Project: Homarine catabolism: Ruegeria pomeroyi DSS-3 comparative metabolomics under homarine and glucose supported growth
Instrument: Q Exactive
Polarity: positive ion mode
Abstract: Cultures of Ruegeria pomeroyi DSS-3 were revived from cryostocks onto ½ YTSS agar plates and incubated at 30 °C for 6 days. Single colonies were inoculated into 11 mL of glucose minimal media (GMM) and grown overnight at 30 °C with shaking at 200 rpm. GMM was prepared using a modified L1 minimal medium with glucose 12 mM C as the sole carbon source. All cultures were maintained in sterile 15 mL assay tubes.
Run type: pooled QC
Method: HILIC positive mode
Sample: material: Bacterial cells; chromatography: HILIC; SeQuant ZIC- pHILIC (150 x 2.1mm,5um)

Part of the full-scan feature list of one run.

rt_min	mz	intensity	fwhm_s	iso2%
11.42	108.0810	4.0e4	8	-
11.42	227.0410	3.8e4	4	-
11.42	105.0449	3.7e4	16	-
11.42	199.0435	7.9e4	11	-
11.42	127.0727	4.0e4	21	-
11.42	115.0949	3.0e4	9	-
11.42	123.8759	2.6e4	4	-
11.43	480.1131	7.9e4	17	-
11.43	81.0453	7.9e4	177	-
11.43	85.0419	7.0e4	3	-
11.43	383.0409	3.9e4	4	-
11.43	252.0788	3.8e4	2	-
11.43	85.0513	3.3e4	4	-
11.43	60.0673	3.1e4	9	-
11.43	111.0919	2.7e4	3	-
11.43	138.0882	1.3e5	17	-
11.43	148.1887	2.9e4	3	-
11.44	148.1551	8.1e4	2	-
11.44	147.9654	4.5e4	3	-
11.44	170.1177	4.3e4	2	-
11.44	132.0565	4.2e4	13	-
11.44	177.0619	3.8e4	7	-
11.44	112.0395	2.3e4	2	-
11.45	112.0620	2.1e4	4	-
11.45	190.0500	2.9e4	2	-
11.45	268.0601	2.9e4	9	-
11.45	225.2072	4.5e4	67	-
11.45	115.1232	3.1e4	6	-
11.46	151.0677	7.7e4	11	-
11.46	75.1004	6.1e4	8	-
11.46	123.9220	3.0e4	11	-
11.46	103.0869	3.0e4	2	-
11.46	148.1891	3.0e4	2	-
11.47	130.1590	6.9e4	4	-
11.47	252.1440	3.3e4	1	-
11.47	91.0295	7.2e4	24	-
11.47	105.0449	4.0e4	4	-
11.48	73.0402	3.5e4	1	-
11.48	298.0520	3.2e4	2	-
11.48	103.0522	3.1e4	4	-
11.48	125.0711	1.4e5	14	-
11.48	106.0865	1.1e5	146	-
11.48	386.1914	2.7e4	5	-
11.49	119.0686	5.4e4	2	-
11.49	141.0737	4.8e4	1	-
11.49	502.0945	3.1e4	3	-
11.49	141.0003	6.4e4	28	-
11.49	123.8764	3.0e4	3	-
11.49	147.5934	1.3e5	2	-
11.49	172.0602	1.2e5	6	-
11.49	148.5292	1.2e5	3	-
11.49	82.0657	7.7e4	15	-
11.49	227.0336	5.4e4	11	-
11.50	86.0492	6.2e4	6	-
11.50	112.0395	3.3e4	2	-
11.50	304.0146	1.2e5	13	-
11.50	352.9085	5.3e4	16	-
11.50	189.0867	4.5e4	4	-
11.50	172.1159	4.2e4	21	-
11.50	164.1011	3.5e4	2	-
11.51	85.0419	9.3e4	6	-
11.51	359.1476	8.3e4	10	-
11.51	112.1123	3.7e4	11	-
11.51	216.0630	3.4e4	7	-
11.51	333.0600	6.8e4	13	-
11.51	79.0422	4.3e4	9	-
11.51	130.4358	2.9e4	1	-
11.51	127.0728	2.6e4	1	-
11.51	356.0267	2.1e4	2	-
11.51	325.9966	1.0e5	17	-
11.51	107.0606	8.5e4	11	-
11.51	180.1592	5.3e4	9	-
11.51	241.1544	3.4e4	10	-
11.51	113.1076	2.6e4	3	-
11.51	97.0765	1.9e4	2	-
11.52	95.0244	8.7e4	99	-
11.52	61.0485	4.8e4	16	-
11.52	89.0350	3.8e4	8	-
11.52	104.0595	3.3e4	5	-
11.52	91.0547	3.2e4	1	-
11.52	313.1431	2.9e4	10	-
11.52	74.0607	5.2e4	154	-
11.52	99.0557	4.9e4	22	-
11.52	226.9665	3.6e4	7	-
11.53	147.9315	3.9e4	5	-
11.53	88.1126	2.8e4	7	-
11.53	138.0913	7.7e4	149	-
11.53	100.1124	7.5e4	184	-
11.53	112.0396	2.6e4	1	-
11.53	100.0397	3.4e4	13	-
11.53	113.0713	3.4e4	3	-
11.53	155.1543	3.0e4	5	-
11.53	84.0307	2.5e4	5	-
11.54	148.1888	2.9e4	2	-
11.54	117.0660	1.2e5	17	-
11.55	148.1551	7.5e4	5	-
11.55	105.0449	3.6e4	3	-
11.55	252.1438	3.5e4	5	-
11.55	123.8768	2.3e4	3	-
11.55	228.0347	1.9e4	2	-
11.55	147.8919	4.3e4	4	-
11.55	108.0810	4.0e4	7	-
11.55	298.0521	3.4e4	2	-
11.55	113.0459	2.0e4	2	-
11.55	147.9645	4.2e4	3	-
11.55	193.0277	2.9e4	10	-
11.55	354.0583	2.3e4	5	-
11.55	88.0399	2.1e4	2	-
11.56	352.2590	2.0e4	5	-
11.57	91.0546	2.5e4	8	-
11.57	106.0523	2.3e4	3	-
11.57	367.0937	2.2e4	6	-
11.57	229.1988	2.0e4	2	-
11.57	103.0522	1.9e4	5	-
11.58	250.0507	4.1e4	11	-
11.58	268.0600	2.7e4	4	-
11.58	123.0805	2.2e4	4	-
11.58	82.0531	2.6e4	4	-
11.58	222.1122	1.9e4	2	-
11.58	145.9853	2.9e4	4	-
11.58	175.1228	2.7e4	10	-
11.58	92.0711	1.9e4	3	-
11.58	348.0700	1.7e4	2	-
11.59	317.0952	9.1e4	9	-
11.59	248.0196	6.1e4	17	-
11.59	249.1079	5.7e4	12	-
11.59	119.0686	4.2e4	6	-
11.59	220.1331	2.7e4	13	-
11.59	386.1921	2.5e4	4	-
11.59	317.0839	2.4e4	6	-
11.59	171.0458	2.3e4	5	-
11.59	664.1157	1.8e4	5	-
11.59	396.3943	2.1e4	11	-
11.59	125.0822	2.0e4	11	-
11.59	93.0452	2.0e4	5	-
11.60	524.0770	1.9e4	5	-
11.60	245.1132	1.7e4	6	-
11.60	339.0771	1.3e5	25	-
11.60	383.0410	5.0e4	5	-
11.60	105.0449	3.5e4	4	-
11.60	97.0843	2.5e4	2	-
11.60	124.1002	2.2e4	1	-
11.60	217.1294	2.1e4	4	-
11.60	486.1301	2.1e4	4	-
11.60	169.0582	2.1e4	11	-
11.60	272.1427	2.0e4	2	-
11.61	361.0591	1.0e5	11	-
11.61	147.9651	3.9e4	3	-
11.61	274.2737	2.1e4	6	-
11.61	167.1542	1.9e4	129	-
11.61	502.0948	2.9e4	6	-
11.61	112.0620	2.3e4	3	-
11.61	226.1800	1.9e4	73	-
11.61	212.1434	1.9e4	5	-
11.61	151.1311	1.9e4	5	-
11.62	220.1007	7.8e4	9	-
11.62	147.9666	3.2e4	2	-
11.62	148.5296	2.7e4	4	-
11.62	227.0412	2.3e4	4	-
11.62	202.0710	3.5e4	8	-
11.63	148.1560	3.2e4	2	-
11.63	207.9982	6.2e4	29	-
11.63	60.0674	1.8e4	3	-
11.63	162.0086	1.7e4	17	-
11.64	377.0329	1.9e4	3	-
11.64	175.1077	6.3e4	13	-
11.64	241.0793	6.0e4	10	-
11.64	127.0728	3.1e4	94	-
11.64	63.0641	2.1e4	5	-
11.65	294.2061	1.8e4	13	-
11.65	152.1006	2.4e4	5	-
11.65	191.1105	1.8e4	5	-
11.67	248.1126	3.0e4	11	-
11.68	214.0061	2.9e4	11	-
11.69	60.0581	7.7e4	17	-
11.69	493.0621	1.8e4	7	-
11.74	91.0547	1.9e4	4	-
11.74	98.0604	2.6e4	13	-
11.74	389.9728	1.7e4	9	-
11.75	546.1807	3.3e4	11	-
11.77	363.0356	2.9e4	13	-
11.77	140.0373	2.6e4	13	-
11.77	122.0269	1.8e4	68	-
11.77	367.9911	4.3e4	9	-
11.77	344.0137	2.0e4	11	-
11.79	91.0546	1.9e4	2	-
11.81	744.1295	2.0e4	8	-
11.82	430.1952	1.7e4	8	-
11.83	142.0498	5.4e4	10	-
11.83	399.1272	2.1e4	13	-
11.83	455.1227	1.8e4	11	-
11.83	102.0455	5.4e4	6	-
11.84	89.0423	6.2e4	12	-
11.85	103.0869	1.4e5	1	-
11.85	117.0660	1.3e5	1	-
11.85	126.1026	1.2e5	1	-
11.85	73.0766	1.2e5	1	-
11.85	98.0716	1.2e5	1	-
11.85	89.0714	9.6e4	1	-
11.85	85.0765	9.6e4	1	-
11.85	181.0112	9.3e4	1	-
11.85	117.1024	9.0e4	3	-
11.85	69.0454	8.8e4	1	-
11.85	102.0665	8.8e4	1	-
11.85	115.0868	7.7e4	1	-
11.85	143.0813	6.6e4	3	-
11.85	124.1001	6.4e4	1	-
11.85	153.0900	5.5e4	1	-
11.85	124.0869	5.4e4	1	-
11.85	502.2167	5.1e4	13	-
11.85	140.0817	5.1e4	1	-
11.85	100.0509	5.0e4	2	-
11.85	91.0506	4.9e4	1	-
11.85	99.0920	4.8e4	2	-
11.85	76.0763	4.8e4	1	-
11.85	113.1075	4.8e4	1	-
11.85	117.1136	4.7e4	2	-
11.85	127.0866	4.5e4	1	-
11.85	129.1023	4.5e4	2	-
11.85	112.0871	4.4e4	1	-
11.85	129.0659	4.4e4	1	-
11.85	126.0663	4.3e4	1	-
11.85	146.0923	4.2e4	1	-
11.85	123.1157	4.1e4	1	-
11.85	170.0423	4.0e4	1	-
11.85	128.0819	3.7e4	1	-
11.85	110.0715	3.6e4	1	-
11.85	131.0814	3.6e4	1	-
11.85	145.0971	3.4e4	1	-
11.85	169.0581	3.3e4	2	-
11.85	109.0763	3.0e4	1	-
11.85	122.0714	2.9e4	3	-
11.85	132.0767	2.6e4	8	-
11.85	127.0503	2.3e4	2	-
11.85	125.1074	2.2e4	7	-
11.85	270.1478	2.2e4	1	-
11.85	103.0505	2.2e4	1	-
11.85	138.0549	2.0e4	1	-
11.85	122.0813	1.9e4	2	-
11.85	80.9484	1.8e4	2	-
11.85	435.1038	1.8e4	7	-
11.86	232.0191	1.9e4	11	-
11.87	133.0589	6.4e4	12	-
11.87	102.0455	5.4e4	5	-
11.87	114.0552	5.4e4	10	-
11.87	371.1866	1.2e5	13	-
11.87	160.0603	9.6e4	10	-
11.87	337.1529	6.5e4	12	-
11.87	588.2333	5.3e4	13	-
11.87	226.0110	4.6e4	9	-
11.87	355.1634	2.9e4	10	-
11.87	374.1942	2.5e4	11	-
11.87	183.0263	2.5e4	8	-
11.87	395.1170	2.1e4	12	-
11.87	169.0801	1.9e4	5	-
11.88	151.0696	6.5e4	12	-
11.88	488.2009	6.0e4	7	-
11.88	731.3019	5.3e4	10	-
11.88	140.0372	3.0e4	39	-
11.88	186.1067	2.5e4	10	-
11.88	301.1318	2.3e4	11	-
11.88	392.1159	4.2e4	13	-
11.88	204.1173	1.8e4	12	-
11.89	97.9917	9.1e4	21	-
11.89	80.0501	5.6e4	21	-
11.90	375.1402	2.6e4	14	-
11.90	161.1284	2.2e4	88	-
11.90	280.1025	2.7e4	12	-
11.91	139.1229	2.7e4	201	-
11.91	532.1650	3.4e4	8	-
11.92	74.0243	3.7e4	13	-
11.93	102.1281	7.0e4	48	-
11.95	212.0220	4.4e4	10	-
11.96	116.0344	3.1e4	12	-
11.97	88.0398	1.1e5	15	-
11.97	120.0656	1.8e4	40	-
11.98	199.9906	1.8e4	10	-
12.00	178.0085	1.3e5	15	-
12.03	144.0654	1.3e5	1	-
12.03	111.0919	1.3e5	1	-
12.03	126.1026	1.0e5	1	-
12.03	131.0532	9.8e4	1	-
12.03	103.0869	9.1e4	1	-
12.03	98.0716	8.8e4	1	-
12.03	117.1024	8.0e4	2	-
12.03	85.0765	7.7e4	1	-
12.03	181.0113	7.5e4	1	-
12.03	73.0767	7.4e4	1	-
12.03	115.0868	6.4e4	1	-
12.03	113.0712	6.1e4	14	-
12.03	124.1001	5.9e4	1	-
12.03	69.0454	5.2e4	1	-
12.03	102.0665	4.5e4	1	-
12.03	100.0509	4.3e4	1	-
12.03	140.0817	4.2e4	1	-
12.03	99.0920	4.2e4	1	-
12.03	127.0867	3.9e4	1	-
12.03	112.0872	3.8e4	1	-
12.03	126.0663	3.6e4	1	-
12.03	122.0714	3.4e4	1	-
12.03	153.0903	3.3e4	1	-
12.03	131.0815	3.1e4	2	-
12.03	109.0763	2.9e4	1	-
12.03	128.0819	2.6e4	1	-
12.03	148.0794	2.5e4	1	-
12.03	138.0661	2.2e4	3	-
12.03	170.0423	2.2e4	3	-
12.03	127.0616	2.0e4	4	-
12.04	198.0372	2.3e4	12	-
12.05	335.0635	2.7e4	17	-
12.07	206.0852	1.7e4	8	-
12.08	299.1043	2.2e4	10	-
12.09	173.0210	2.6e4	10	-
12.09	328.1113	1.9e4	8	-
12.09	198.0848	8.3e4	10	-
12.09	320.0827	3.1e4	9	-
12.10	306.1293	5.2e4	10	-
12.10	314.0746	2.1e4	7	-
12.11	227.0637	2.4e4	8	-
12.11	253.0793	2.0e4	8	-
12.12	272.9800	1.9e4	9	-
12.12	98.9846	3.0e4	15	-
12.13	236.0717	2.6e4	115	-
12.14	136.1120	1.3e5	163	-
12.17	365.1052	6.1e4	42	-
12.17	243.0589	2.4e4	9	-
12.17	189.0048	2.9e4	11	-
12.18	396.9158	2.2e4	35	-
12.18	167.0228	1.3e5	9	-
12.19	144.0654	4.7e4	2	-
12.20	116.0708	5.6e4	15	-
12.20	80.9484	3.3e4	3	-
12.20	162.0759	1.7e4	2	-
12.21	73.0767	1.3e5	1	-
12.21	103.0869	1.3e5	1	-
12.21	85.0766	1.3e5	1	-
12.21	111.0919	1.2e5	1	-
12.21	97.0764	1.2e5	1	-
12.21	69.0454	1.0e5	1	-
12.21	126.1026	1.0e5	1	-
12.21	89.0714	9.9e4	1	-
12.21	98.0717	9.7e4	1	-
12.21	117.1024	9.2e4	1	-
12.21	153.0901	9.1e4	1	-
12.21	102.0665	8.5e4	1	-
12.21	115.0868	6.7e4	1	-
12.21	117.1137	6.1e4	1	-
12.21	99.0921	5.3e4	1	-
12.21	176.1393	5.2e4	2	-
12.21	129.1023	5.2e4	1	-
12.21	181.0113	4.9e4	2	-
12.21	127.0866	4.4e4	1	-
12.21	124.1001	3.9e4	1	-
12.21	100.0509	3.7e4	1	-
12.21	112.0872	3.6e4	1	-
12.21	126.0663	3.5e4	2	-
12.21	140.0817	3.4e4	1	-
12.21	114.0664	3.1e4	4	-
12.21	131.0815	3.1e4	1	-
12.21	128.0818	3.0e4	2	-
12.21	145.0971	2.6e4	1	-
12.21	143.0814	2.5e4	2	-
12.21	122.0714	2.3e4	2	-
12.22	162.9976	2.9e4	11	-
12.22	352.9088	2.1e4	22	-
12.23	123.0554	5.4e4	59	-
12.23	316.1881	3.8e4	116	-
12.23	98.0604	4.3e4	11	-
12.24	274.9314	1.7e4	24	-
12.25	261.1208	5.4e4	62	-
12.26	127.0252	7.5e4	9	-
12.27	86.0606	8.2e4	3	-
12.27	216.9944	1.2e5	10	-
12.27	232.9682	2.2e4	9	-
12.28	195.0125	6.0e4	9	-
12.28	190.0570	2.5e4	9	-
12.28	170.0117	2.4e4	9	-
12.28	172.0242	2.2e4	9	-
12.30	86.0606	8.2e4	96	-
12.35	358.9959	2.1e4	6	-
12.35	267.0286	1.7e4	9	-
12.36	206.9666	3.4e4	9	-
12.36	212.9745	3.0e4	10	-
12.38	235.0923	9.3e4	11	-
12.39	161.0921	1.1e5	1	-
12.39	97.0765	1.0e5	1	-
12.39	111.0920	1.0e5	1	-
12.39	144.0655	8.9e4	1	-
12.39	126.1027	7.1e4	1	-
12.39	98.0717	6.0e4	1	-
12.39	181.0113	5.9e4	1	-
12.39	117.1025	5.4e4	1	-
12.39	124.0870	4.6e4	1	-
12.39	124.1002	4.1e4	1	-
12.39	115.0868	3.5e4	1	-
12.39	109.0763	3.3e4	1	-
12.39	129.1023	3.3e4	2	-
12.39	140.0818	3.1e4	1	-
12.39	100.0510	2.7e4	1	-
12.39	156.9906	2.2e4	2	-
